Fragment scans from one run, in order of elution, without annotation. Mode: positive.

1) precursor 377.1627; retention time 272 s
105.034	289
160.991	54
163.075	36
179.001	113
191.059	58
197.012	212
209.069	66
215.022	338
216.027	27
249.102	25
255.054	24
258.102	1000
259.104	47
267.111	24
295.085	156
296.087	25
313.096	241
314.100	32

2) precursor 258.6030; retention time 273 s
77.039	32
95.049	49
105.034	1000
106.037	76
133.017	25
160.991	90
163.075	340
164.079	39
179.001	217
193.016	22
197.012	339
198.016	28
209.069	24
211.028	31
215.023	549
216.027	42
229.040	36
233.033	32

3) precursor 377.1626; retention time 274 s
105.033	339
106.036	29
160.991	51
163.075	27
179.001	137
191.059	60
197.012	218
209.071	80
215.023	386
216.026	34
233.034	31
249.100	37
255.055	34
258.101	1000
259.103	46
295.085	179
313.096	271
314.100	42

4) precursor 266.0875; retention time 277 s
95.050	57
105.033	493
132.973	131
146.975	57
148.990	158
150.984	1000
163.078	67
164.965	116
166.993	75
168.994	450
191.016	82
205.015	58
207.028	72
209.025	251
212.984	308
230.995	90
253.016	403
254.026	63

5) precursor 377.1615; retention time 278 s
105.034	253
145.070	95
160.990	92
179.001	220
191.058	113
197.012	413
197.082	229
206.088	144
209.068	109
215.022	699
216.026	49
255.054	46
258.101	1000
259.103	48
277.075	95
295.085	554
296.087	63
313.096	301

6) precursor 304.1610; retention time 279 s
105.033	413
179.001	400
189.045	90
191.059	93
197.011	586
209.068	142
213.081	127
215.022	1000
217.076	84
229.072	96
231.091	152
247.084	284
251.093	139
269.105	438
271.120	158
287.116	542
288.121	87
295.082	137

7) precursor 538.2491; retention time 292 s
165.091	21
245.046	15
261.111	21
267.162	25
297.128	17
303.155	20
337.107	18
356.351	16
374.362	16
479.190	17
502.231	54
503.237	21
520.240	129
521.246	36
535.320	57
536.327	35
536.410	17
538.250	1000

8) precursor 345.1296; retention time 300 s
95.049	35
105.033	1000
106.037	85
125.096	35
131.084	38
135.043	202
149.058	273
163.074	635
163.105	34
164.079	46
179.069	295
180.074	41
193.119	35
211.074	36
211.133	45
247.076	33
293.206	74
345.129	162

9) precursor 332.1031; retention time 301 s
95.050	11
105.033	248
105.071	14
106.037	28
107.083	11
109.099	12
139.111	12
140.013	190
140.115	10
149.058	1000
149.094	11
150.061	86
177.027	132
195.033	15
215.018	13
294.211	16
332.106	26

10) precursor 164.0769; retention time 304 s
77.039	136
79.056	34
95.049	344
105.033	1000
106.034	58
124.083	34

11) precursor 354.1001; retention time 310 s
105.033	249
105.068	194
107.085	337
121.104	249
133.099	357
147.117	372
149.060	236
159.117	236
178.999	251
197.012	239
215.020	593
285.064	209
335.266	221
351.205	387
352.219	387
354.099	1000

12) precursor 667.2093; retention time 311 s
126.053	73
138.053	91
165.088	70
168.067	40
186.075	40
204.084	225
333.199	42
337.102	548
338.106	151
351.179	58
351.210	62
353.096	1000
353.224	71
354.101	221
369.193	36
455.195	35
609.245	40
665.378	39

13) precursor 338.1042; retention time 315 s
81.069	121
105.033	592
109.065	219
125.097	118
149.056	431
169.014	131
171.115	122
179.003	115
185.107	125
197.011	265
215.021	472
231.013	203
247.085	165
253.008	125
285.061	137
335.215	340
336.219	411
338.103	1000

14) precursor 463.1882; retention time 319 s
98.975	10
105.033	10
147.115	10
149.057	16
150.059	14
161.135	10
165.085	9
201.161	15
215.019	10
215.178	9
233.077	27
271.115	11
339.265	11
347.106	147
348.111	27
461.213	17
461.252	30
463.189	1000

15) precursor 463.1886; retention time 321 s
119.085	10
125.090	8
126.018	13
133.100	11
147.116	10
149.059	15
149.133	10
201.160	10
233.074	57
271.113	13
285.062	10
341.154	9
347.105	207
348.108	40
349.111	9
461.247	19
461.276	26
463.189	1000

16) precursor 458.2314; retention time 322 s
95.083	47
105.032	234
149.058	1000
149.093	48
150.062	86
159.063	110
159.116	75
163.074	223
164.076	61
165.087	80
173.078	71
193.083	56
215.016	58
247.086	51
263.081	55
285.062	59
347.105	136
365.158	58

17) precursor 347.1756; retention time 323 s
105.031	103
121.099	43
145.097	50
149.057	50
163.077	60
165.082	52
197.010	53
215.020	87
248.106	1000
249.106	145
250.102	76
284.197	85
285.054	61
285.192	94
345.202	77
347.176	212

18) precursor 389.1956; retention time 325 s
140.003	1000
149.008	279
154.000	646
163.005	507
182.032	339
201.040	232
208.994	335
210.061	285
219.051	570
237.061	683
265.054	386
283.067	171
288.983	209
303.107	191
306.993	331
321.117	593
345.045	175
363.053	267

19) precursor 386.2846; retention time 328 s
67.054	62
79.053	29
81.068	146
83.087	98
85.028	51
95.084	550
97.099	49
109.100	508
110.102	42
123.115	233
124.118	28
144.100	188
145.044	38
165.161	327
183.171	318
197.007	45
215.018	28
386.284	1000

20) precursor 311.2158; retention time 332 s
79.055	46
81.068	71
91.051	43
93.069	47
95.046	43
95.085	72
99.080	50
105.031	385
107.084	50
109.100	85
119.082	46
133.097	120
137.091	49
149.058	1000
159.115	62
215.019	50
309.162	53
309.247	48

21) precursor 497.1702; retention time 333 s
81.070	23
123.117	22
149.057	36
157.098	27
159.120	27
197.006	40
215.017	26
233.074	156
251.160	28
261.104	336
277.068	22
285.065	26
299.132	27
381.087	147
443.278	31
495.190	29
495.312	21
497.171	1000

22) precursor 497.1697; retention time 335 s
89.059	44
105.030	24
111.114	27
125.093	21
129.051	23
133.085	32
157.097	18
159.112	25
197.010	19
215.017	19
233.072	31
261.104	256
262.110	35
277.062	101
285.062	20
299.135	120
375.137	21
497.170	1000

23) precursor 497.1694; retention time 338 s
91.051	10
95.083	10
107.084	13
135.116	9
149.055	22
157.080	21
215.019	15
233.073	104
234.077	15
259.085	10
261.104	109
262.106	19
285.059	18
305.099	14
375.134	11
381.087	76
382.090	17
497.170	1000

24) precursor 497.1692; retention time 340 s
105.032	6
133.087	6
149.057	8
157.082	20
165.088	6
215.017	6
233.074	257
234.077	29
261.105	42
305.092	16
375.130	6
381.087	263
382.090	57
383.097	7
497.169	1000

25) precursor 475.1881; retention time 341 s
95.082	14
105.031	182
117.090	20
147.113	28
149.019	57
149.056	1000
150.061	74
163.072	65
193.044	35
193.081	73
257.095	56
261.108	34
262.106	14
299.136	16
355.163	14
361.117	35
429.335	19
473.296	24

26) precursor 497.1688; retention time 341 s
105.032	10
129.049	20
133.083	6
149.057	15
157.079	10
163.072	6
233.073	356
234.078	45
235.079	6
261.104	41
277.062	55
278.065	11
305.094	10
375.134	7
381.087	311
382.090	60
383.091	11
497.169	1000

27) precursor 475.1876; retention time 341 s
105.032	187
149.021	71
149.057	1000
150.060	135
161.032	42
163.072	195
165.088	33
193.081	48
207.062	21
233.074	25
257.094	55
261.106	36
262.113	34
355.156	74
361.123	45
415.173	47
429.324	26
473.297	34

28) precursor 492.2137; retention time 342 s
105.031	138
129.048	28
149.021	91
149.057	1000
150.060	104
163.071	251
164.076	34
165.086	23
193.082	89
207.059	20
215.020	24
233.073	240
261.105	32
277.062	134
381.086	260
489.313	35
490.294	21
490.334	24

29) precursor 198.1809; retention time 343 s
86.059	618
105.033	45
143.064	50
198.181	1000

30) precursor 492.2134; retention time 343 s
105.031	278
107.083	59
109.098	63
129.049	149
149.020	379
149.057	697
163.072	1000
164.074	91
189.111	78
215.020	87
233.072	166
261.100	53
277.063	444
285.061	73
295.110	64
375.135	158
381.085	232
490.317	61

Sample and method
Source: Homo sapiens
Instrument: maXis
Preparation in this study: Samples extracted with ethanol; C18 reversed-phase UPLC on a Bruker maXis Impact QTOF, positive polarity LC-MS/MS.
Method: C18 RP-UPLC maXis Impact positive mode
Clinical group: healthy late preterm infant
Material: feces
Tags: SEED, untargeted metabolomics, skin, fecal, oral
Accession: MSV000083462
